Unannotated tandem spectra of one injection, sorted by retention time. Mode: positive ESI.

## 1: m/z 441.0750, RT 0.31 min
m/z	norm. int. (%)
80.9466	43
82.9452	19
103.0111	7
104.9958	7
134.9999	21
143.0309	7
146.9987	23
149.0180	7
150.0139	7
162.0499	11
164.9948	6
165.0151	9
191.0423	9
200.0463	7
203.0528	100
204.0598	14
225.0333	13
234.9785	7
261.0126	13
261.0947	36
262.0931	7
263.0112	10

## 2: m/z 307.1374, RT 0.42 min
m/z	norm. int. (%)
84.0801	7
120.9888	5
164.9122	5
165.0634	100
166.0650	14
173.0413	6
176.1081	4
192.0602	5
203.0541	33

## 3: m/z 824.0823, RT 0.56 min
m/z	norm. int. (%)
203.0530	100
280.0900	5
442.9221	5
644.0062	78
645.0063	12

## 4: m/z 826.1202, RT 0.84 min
m/z	norm. int. (%)
188.0704	44
189.0751	4
205.0968	11
622.0295	100
623.0350	11
644.0149	4

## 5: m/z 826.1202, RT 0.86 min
m/z	norm. int. (%)
146.0585	4
188.0714	42
205.0970	10
622.0319	100
623.0319	15

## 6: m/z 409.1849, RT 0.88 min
m/z	norm. int. (%)
118.0645	9
132.0796	6
144.0775	8
146.0609	33
147.0629	6
159.0924	7
188.0707	100
189.0733	11
205.0968	6
227.0796	5

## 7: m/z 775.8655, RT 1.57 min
m/z	norm. int. (%)
356.9719	12
374.9838	27
400.9658	27
411.8346	14
413.8148	13
451.8234	24
455.8235	20
486.8691	13
510.8647	64
511.8675	13
524.8777	25
528.8735	64
529.8758	13
579.7509	17
583.9119	13
601.9213	29
634.7834	51
638.7813	12
652.7930	100
656.7859	34
725.8463	31
729.8418	26

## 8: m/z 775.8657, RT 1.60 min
m/z	norm. int. (%)
301.9305	12
374.9810	48
400.9594	22
451.8267	30
455.8238	18
469.8387	21
510.8642	70
524.8773	28
528.8752	68
579.7414	18
583.9179	15
601.9272	21
626.7854	12
634.7804	42
638.7827	14
652.7920	100
653.7919	18
656.7856	36
707.8322	17
725.8489	41
729.8362	26
743.8605	18

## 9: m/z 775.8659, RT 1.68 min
m/z	norm. int. (%)
374.9832	37
400.9613	20
411.8359	13
413.8123	16
451.8295	27
455.8242	18
469.8408	16
500.8785	13
510.8656	67
524.8801	34
528.8759	58
579.7401	25
583.9182	22
601.9285	24
634.7827	63
638.7758	13
652.7936	100
653.8032	18
656.7865	29
707.8326	18
725.8430	30
729.8395	20

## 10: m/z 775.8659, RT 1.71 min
m/z	norm. int. (%)
374.9834	39
400.9595	20
413.8098	17
451.8282	24
455.8177	17
486.8647	15
510.8669	81
524.8828	24
528.8755	63
578.7556	13
579.7384	22
583.9154	18
601.9297	23
634.7827	58
638.7756	16
652.7910	100
653.7886	17
656.7874	41
707.8344	15
725.8442	31
729.8388	23
743.8564	15

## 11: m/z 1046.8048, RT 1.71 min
m/z	norm. int. (%)
469.8357	6
490.0527	8
528.8711	18
600.3804	8
602.8459	9
636.9189	5
652.7133	9
652.7929	100
653.7954	32
655.3536	7
656.7805	9
694.7930	9
725.8428	8
730.8725	6
731.9012	6
743.8528	40
744.8616	7
794.7551	7
794.8315	18
795.3384	9
803.8755	8
844.9067	7

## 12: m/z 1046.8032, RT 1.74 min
m/z	norm. int. (%)
374.9912	8
528.8776	19
533.8760	7
600.4040	13
634.7774	12
652.7900	100
653.7874	23
656.7866	13
664.8445	8
675.9117	15
685.3442	9
725.8390	17
730.8892	11
743.8538	56
744.8576	14
747.8520	10
766.8429	6
794.8456	33
794.8979	10
795.3312	9
803.8583	8
844.8906	7

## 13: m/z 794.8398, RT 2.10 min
m/z	norm. int. (%)
374.9850	12
456.9247	19
474.9284	12
503.8183	14
510.8584	11
524.8781	19
528.7944	11
528.8684	52
529.8868	13
584.8305	26
601.8643	15
602.8232	11
605.7529	15
634.7823	21
652.7919	100
653.8036	17
656.7850	20
664.3519	16
725.8428	15
730.8891	13
731.3746	11
743.8546	25

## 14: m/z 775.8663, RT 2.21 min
m/z	norm. int. (%)
374.9818	45
400.9648	22
413.8135	16
451.8286	21
455.8253	18
486.8642	14
510.8651	73
524.8807	29
528.8748	55
579.7454	16
583.9160	17
601.9283	20
634.7832	54
638.7750	14
652.7963	100
653.8003	19
656.7891	32
657.7877	12
707.8318	21
725.8448	32
729.8383	22
743.8541	13

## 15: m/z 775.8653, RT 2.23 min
m/z	norm. int. (%)
374.9841	42
400.9618	26
413.8149	15
451.8281	26
455.8242	23
486.8607	15
510.8639	69
511.8662	18
524.8813	34
528.8775	63
579.7438	25
583.9171	18
601.9265	29
634.7810	63
638.7761	16
652.7927	100
653.7928	16
656.7838	43
707.8398	21
725.8447	34
729.8420	24
743.8591	15

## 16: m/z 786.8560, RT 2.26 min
m/z	norm. int. (%)
338.9719	6
374.9852	7
385.0294	5
398.9780	8
510.8664	7
524.8850	6
528.8736	9
611.7750	6
634.7737	7
648.3346	7
652.7122	10
652.7882	100
653.8012	16
653.8509	7
656.7767	8
670.8007	5
694.7990	6
725.8429	11
729.8301	7
743.8560	21
744.8785	5
769.8175	8

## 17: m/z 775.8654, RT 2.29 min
m/z	norm. int. (%)
92.0707	13
374.9840	42
400.9616	22
413.8098	14
451.8279	23
455.8255	20
510.8641	70
511.8644	13
524.8809	29
528.8757	53
579.7410	24
583.9139	20
601.9286	24
634.7830	59
638.7769	14
652.7916	100
653.7976	14
656.7893	38
707.8339	15
725.8448	33
729.8409	25
743.8565	15

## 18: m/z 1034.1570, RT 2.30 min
m/z	norm. int. (%)
400.9663	11
490.0541	8
510.8595	14
524.8821	6
528.8723	15
583.9173	10
634.7863	14
651.8065	6
652.7933	100
653.7991	17
654.7921	7
656.7888	27
691.3278	6
725.8539	17
729.8419	11
743.8586	56
744.8643	16
747.8546	10
749.3478	6
757.8641	15
766.8478	7
803.8950	11

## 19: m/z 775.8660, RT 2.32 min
m/z	norm. int. (%)
374.9830	52
400.9631	29
413.8091	15
451.8277	28
455.8228	23
510.8650	84
511.8677	15
524.8804	27
528.8749	65
579.7415	21
583.9158	19
601.9294	28
634.7825	68
638.7766	18
652.7935	100
653.7945	21
656.7861	47
707.8331	18
711.8322	16
725.8463	44
729.8408	24
743.8561	17

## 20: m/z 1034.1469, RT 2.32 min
m/z	norm. int. (%)
92.0673	7
374.9801	8
510.8633	10
524.8776	8
528.8755	10
626.7801	6
634.7714	10
648.3617	8
652.7938	100
653.7896	19
654.7862	6
656.7837	20
725.8450	8
729.8306	6
743.8539	52
744.8517	11
748.8455	6
757.8240	8
758.3643	6
758.8622	8
766.8373	8
803.8655	8

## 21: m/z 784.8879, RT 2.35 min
m/z	norm. int. (%)
374.9831	6
510.8723	6
512.8809	7
524.8785	6
525.8923	6
528.8638	21
528.9056	9
579.7426	7
580.7472	6
601.9302	8
634.7756	16
652.7903	100
653.8090	12
656.7865	10
675.8055	5
694.8092	7
707.8362	5
725.8514	24
729.8370	9
743.8571	36
744.8528	7
769.8300	12

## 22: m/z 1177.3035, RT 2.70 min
m/z	norm. int. (%)
374.9821	15
466.0439	7
488.0065	6
510.8511	9
528.8713	21
529.8828	5
533.8837	7
601.9312	17
626.7906	6
634.7862	12
652.7933	100
653.8000	15
656.7969	27
657.7811	6
725.8439	20
729.8365	10
743.8566	43
744.8693	18
747.8618	11
803.8733	24
1159.2513	5
1159.7855	10

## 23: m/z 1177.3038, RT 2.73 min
m/z	norm. int. (%)
374.9826	10
500.8807	6
510.8656	10
528.8744	21
601.9296	11
626.7678	7
634.7799	12
652.7925	100
653.7886	18
656.7881	39
657.7935	9
670.8084	5
694.8148	5
725.8538	12
729.8335	7
743.8550	46
744.8371	8
744.8747	7
747.8478	12
803.8760	43
804.8893	6
1159.2970	11

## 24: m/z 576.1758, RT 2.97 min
m/z	norm. int. (%)
106.0634	23
147.0912	11
176.0912	10
216.0676	17
240.0672	18
258.0757	11
268.1411	19
294.1193	100
295.1220	34
315.1378	10
322.1061	11
324.1353	19
349.1194	20
350.1263	10
372.0994	43
373.1061	19
373.1480	12
389.1065	11
410.2133	98
411.2194	16
430.1415	11
460.1960	13

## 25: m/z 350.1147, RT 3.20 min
m/z	norm. int. (%)
98.0506	5
114.0349	69
115.0403	5
116.0421	5
142.0328	9
145.0499	7
160.0408	100
161.0475	10
162.0374	6
191.0392	5
191.0797	24
195.9462	6
202.1077	16
216.1293	5
250.8313	5
322.0948	5
347.2079	10

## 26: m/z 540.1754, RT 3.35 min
m/z	norm. int. (%)
106.0648	100
132.0431	15
160.0413	51
173.0686	25
178.0856	50
200.0377	36
201.0649	55
206.0804	25
213.0651	25
217.0429	12
217.0637	11
220.1096	13
223.1071	23
232.0611	17
233.0920	27
241.0562	11
249.0884	21
259.0718	48
264.0954	37
333.0884	99
334.0917	25
382.1375	14

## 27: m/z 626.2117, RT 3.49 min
m/z	norm. int. (%)
99.0923	11
106.0640	47
115.0850	9
143.0811	16
160.0413	19
201.0649	14
217.0634	7
236.0903	8
241.0595	6
248.1396	11
259.0729	9
260.0736	5
264.0847	9
281.1148	14
307.0979	8
333.0917	30
334.0882	8
440.1464	6
541.0062	13
622.0276	12
623.0325	100
624.0328	30

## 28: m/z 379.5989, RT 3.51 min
m/z	norm. int. (%)
106.0671	5
114.0357	20
115.0499	14
120.0101	12
122.0257	5
132.0416	12
142.0273	5
143.0825	100
144.0797	8
151.9842	20
160.0427	37
161.0683	9
177.9964	7
189.0742	12
201.0672	5
213.0661	7
217.0609	8
241.0350	9
259.0708	7
274.0645	16
333.0957	5
336.0619	7

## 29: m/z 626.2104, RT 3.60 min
m/z	norm. int. (%)
106.0651	6
160.0401	4
200.0364	5
206.9667	5
264.0830	4
274.1433	7
333.0906	4
456.9977	5
477.9975	5
478.9911	4
540.0058	7
541.0104	11
622.0219	8
623.0366	100
624.0368	36

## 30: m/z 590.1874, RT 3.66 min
m/z	norm. int. (%)
106.0640	9
111.0929	7
128.0543	6
160.0415	7
165.0601	13
200.0922	7
223.0667	9
270.1223	11
277.0930	5
315.1495	9
332.0858	7
352.1264	22
353.1182	12
354.1448	7
356.1223	14
430.1049	25
431.1557	8
457.7302	5
468.2213	100
469.2144	8
546.2069	6
547.2081	10

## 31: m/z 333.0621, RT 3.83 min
m/z	norm. int. (%)
199.0849	5
212.0941	14
213.0744	7
213.1034	35
214.1042	7
225.0629	11
226.0717	44
227.0827	7
227.1180	9
228.0937	6
229.0990	10
229.1362	8
240.0889	29
241.0637	7
241.0978	100
242.1002	15
247.0873	6
255.1127	14
256.1187	7
257.1290	22
283.1074	19
333.0641	7

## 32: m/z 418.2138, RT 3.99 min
m/z	norm. int. (%)
98.0935	8
149.0174	5
294.1367	33
416.3156	100

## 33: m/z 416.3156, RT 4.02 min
m/z	norm. int. (%)
131.0676	4
235.1227	8
249.1403	4
294.1357	100
295.1377	16
299.1429	9
416.3164	94

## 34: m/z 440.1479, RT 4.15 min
m/z	norm. int. (%)
114.0367	24
118.0633	11
121.0601	12
146.0628	16
157.0764	12
160.0416	52
164.0702	100
173.0707	62
174.0536	10
178.0840	22
185.0721	21
200.0343	16
201.0641	82
213.0659	80
217.0623	10
241.0596	32
259.0707	99
260.0750	17
287.0837	20
289.0973	9
333.0898	70
334.0894	16

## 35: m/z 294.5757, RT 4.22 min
m/z	norm. int. (%)
91.0504	4
114.0376	12
115.0486	21
143.0821	48
144.0828	10
171.0027	5
173.0692	7
181.0269	11
189.0549	6
190.0204	11
199.0386	51
201.0587	6
207.0577	5
208.0277	7
217.0491	100
226.0384	11
246.0454	5

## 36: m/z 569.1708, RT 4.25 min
m/z	norm. int. (%)
106.0637	23
143.0813	87
160.0434	59
162.0560	17
165.0629	100
171.0613	16
178.0869	14
199.0400	23
201.0680	21
217.0500	33
259.0718	21
296.0743	15
312.0897	22
314.0784	17
323.0961	14
333.0901	31
338.0642	26
341.1131	30
352.1255	81
358.0771	23
376.0943	12
430.1047	79

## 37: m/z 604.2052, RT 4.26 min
m/z	norm. int. (%)
165.0630	6
197.0894	9
223.0688	18
245.0901	4
326.1479	10
328.1257	28
329.1307	5
352.1286	5
356.1244	6
373.1472	32
374.1460	4
445.1686	34
446.1726	8
494.2015	16
526.2274	100
527.2279	29
528.2347	5
560.2178	6
604.2061	16

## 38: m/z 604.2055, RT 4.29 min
m/z	norm. int. (%)
165.0628	13
197.0875	6
207.0909	8
208.0981	5
223.0693	16
326.1459	18
328.1274	35
329.1272	5
352.1257	7
356.1216	9
373.1482	41
374.1476	13
445.1681	45
446.1665	10
472.1750	7
486.1895	5
494.2003	20
495.2013	6
526.2260	100
527.2313	33
560.2205	7
604.2009	21

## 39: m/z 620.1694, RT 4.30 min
m/z	norm. int. (%)
269.9364	5
289.9422	8
290.9256	5
291.9399	5
329.9565	4
331.9554	11
351.9570	6
393.9696	22
413.9757	18
415.9702	12
455.9849	18
457.9824	5
475.9930	22
477.9887	39
478.9916	5
540.0067	100
541.0107	11
558.0162	33

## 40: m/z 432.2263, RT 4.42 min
m/z	norm. int. (%)
120.0777	4
249.1389	12
308.1501	100
309.1545	20

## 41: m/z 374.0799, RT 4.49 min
m/z	norm. int. (%)
104.0490	21
114.0365	25
116.0495	5
117.0574	8
132.0437	5
159.0557	100
160.0409	30
169.0420	4
200.0368	6
215.0465	18
243.0412	6

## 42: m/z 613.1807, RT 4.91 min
m/z	norm. int. (%)
180.0810	11
190.0626	9
191.0694	5
192.0793	7
206.0845	11
207.0911	100
208.0915	10
210.0891	4
232.9715	4
235.0967	56
236.0988	10
261.1007	13
376.1200	5
381.3201	17
382.3127	5
383.1055	5
383.2975	6
385.3090	5
557.3480	8

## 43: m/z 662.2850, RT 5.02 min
m/z	norm. int. (%)
115.0435	8
143.0814	100
147.0482	7
160.0426	46
161.0363	6
174.0586	14
188.0701	7
201.0652	8
213.0671	7
235.0696	8
255.1097	10
270.0986	7
274.1216	10
304.1142	8
307.1162	6
315.0984	10
333.0861	12
348.0973	7
350.1170	46
351.1231	10
443.1457	7
493.1882	6

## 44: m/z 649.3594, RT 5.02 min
m/z	norm. int. (%)
120.0476	4
120.0794	9
139.0750	4
168.0667	4
192.1001	16
193.1051	5
218.1186	7
234.1118	100
235.1184	12
236.1309	14
246.9733	5
281.2257	4
343.1636	12
359.1960	18
381.1752	6
399.1740	4
467.2325	5
472.3113	5
591.3208	4

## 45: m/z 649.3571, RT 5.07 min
m/z	norm. int. (%)
166.0828	5
192.1009	16
234.1113	100
235.1167	17
236.1284	15
359.1958	20
360.1986	6
381.1809	4

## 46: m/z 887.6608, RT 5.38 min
m/z	norm. int. (%)
101.0716	9
110.0664	12
120.0811	50
129.0990	29
130.0620	7
137.0787	7
147.1107	7
159.0912	19
172.0918	7
201.0880	8
207.0736	9
207.1126	100
217.0787	9
227.1003	15
235.1046	34
244.0887	12
258.1389	9
298.1009	7
310.1656	11
349.1672	8
382.1742	9
536.2833	9

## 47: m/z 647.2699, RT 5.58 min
m/z	norm. int. (%)
190.0830	11
205.0987	6
255.1133	7
285.1188	8
286.1300	4
299.1391	100
300.1399	23
301.1196	5
327.1340	10
331.1313	5
441.1665	9
443.1802	10
647.2704	25

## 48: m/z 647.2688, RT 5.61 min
m/z	norm. int. (%)
190.0847	8
240.1292	6
255.1185	11
285.1199	8
286.1272	11
287.1381	6
299.0991	8
299.1375	100
300.1389	19
313.1519	14
314.1565	7
327.1307	13
329.1477	8
332.1211	7
383.1349	6
441.1662	15
443.1808	15
515.2272	7
521.2031	6
645.2608	8
645.2880	7
647.2773	11

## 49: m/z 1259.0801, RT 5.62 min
m/z	norm. int. (%)
129.1015	9
136.0768	24
147.0766	11
169.0999	8
201.1267	6
229.1175	6
230.1139	13
247.1457	6
248.1254	33
249.1276	9
269.1255	6
270.1457	19
283.1469	7
288.1510	8
398.2013	19
399.2098	7
416.2147	100
417.2233	20
422.2024	8
440.2154	19
441.2180	7
544.2766	8

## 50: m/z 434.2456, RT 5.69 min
m/z	norm. int. (%)
130.0645	15
180.1004	38
194.1164	11
277.1352	6
309.1595	100
310.1625	22

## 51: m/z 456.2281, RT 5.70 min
m/z	norm. int. (%)
85.0170	4
147.0629	13
233.2218	5
251.2403	4
252.0744	5
279.2294	4
306.9996	5
309.1573	9
331.1398	32
332.1457	15
333.1501	8
334.1484	6
364.1385	52
365.1407	18
456.2256	100

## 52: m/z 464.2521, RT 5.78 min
m/z	norm. int. (%)
126.0207	7
149.0606	8
160.0764	44
165.0912	6
180.0999	39
191.1060	85
192.1081	18
194.1156	9
205.1219	41
206.1256	9
217.1221	37
231.1370	5
245.1522	11
265.1333	7
269.1885	6
287.2031	30
288.2069	5
307.1419	7
323.2676	6
324.1491	9
339.1716	100
340.1765	20

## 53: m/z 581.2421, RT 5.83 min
m/z	norm. int. (%)
126.0195	12
131.0841	6
225.1046	6
226.1105	6
299.1391	79
331.0789	5
341.2829	6
466.3059	6
479.2222	5
488.1788	10
519.2346	9
581.2445	100

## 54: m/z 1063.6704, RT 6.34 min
m/z	norm. int. (%)
104.1064	21
184.0729	44
502.3282	5
520.3386	100
521.3422	26
522.3446	5
526.3286	5
542.3201	6
544.3387	97
545.3420	27
546.3452	5
1063.6685	22

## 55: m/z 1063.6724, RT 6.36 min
m/z	norm. int. (%)
104.1063	30
184.0730	57
483.2479	11
502.3297	6
520.3400	100
521.3437	27
522.3451	5
526.3307	6
542.3210	23
543.3248	7
544.3397	100
545.3442	28
546.3456	5
1063.6749	12

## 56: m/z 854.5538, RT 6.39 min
m/z	norm. int. (%)
104.1067	30
146.9829	6
184.0710	5
483.2477	100
484.2531	18
542.3203	80
543.3242	26
544.3329	7

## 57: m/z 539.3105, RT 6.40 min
m/z	norm. int. (%)
87.0286	5
104.1076	36
106.0585	7
146.9784	16
184.0693	14
216.9777	5
337.2707	22
340.0085	6
483.2507	100

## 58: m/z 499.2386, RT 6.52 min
m/z	norm. int. (%)
124.9992	7
184.0724	100
185.0763	11
238.1035	16
306.1285	5
320.1415	12
338.1538	44
339.1576	7
346.1236	6
380.2026	48
381.2080	10
406.1810	29
407.1876	7

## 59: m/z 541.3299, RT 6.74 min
m/z	norm. int. (%)
104.1059	45
146.9804	27
184.0725	11
216.9791	5
240.0962	5
339.2177	6
339.2885	19
340.2913	6
475.2138	6
485.2628	100
486.2672	6
504.3408	14
505.3476	5

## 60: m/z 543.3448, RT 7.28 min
m/z	norm. int. (%)
104.1055	33
129.0923	6
146.9807	20
184.0722	23
216.9798	6
281.0501	8
299.0609	43
300.0673	15
301.0604	6
320.1441	13
341.2994	12
366.1846	12
408.2329	33
409.2352	8
434.2089	8
487.2785	100
488.2883	4

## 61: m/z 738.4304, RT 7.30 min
m/z	norm. int. (%)
133.0870	5
145.0643	8
147.0465	49
184.0722	100
185.0755	10
186.0764	6
189.0939	12
191.0718	24
221.0772	5
235.0993	9
239.0915	10

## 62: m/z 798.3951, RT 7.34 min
m/z	norm. int. (%)
184.0727	100
185.0757	6
281.0535	5
299.0621	43
300.0621	13

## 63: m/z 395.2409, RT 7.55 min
m/z	norm. int. (%)
86.0979	10
124.9973	7
131.0786	4
133.1013	4
135.0808	6
184.0379	5
184.0723	100
185.0789	9
262.2533	10
264.2701	27
267.1595	10
285.1747	12
286.1824	5
303.1823	34
304.1884	7
393.2221	14
395.2399	95

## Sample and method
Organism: Homo sapiens
Instrument: maXis
Study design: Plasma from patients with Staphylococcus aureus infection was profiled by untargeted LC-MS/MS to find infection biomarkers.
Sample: material: plasma
Data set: S aureus infection biomarkers
Accession: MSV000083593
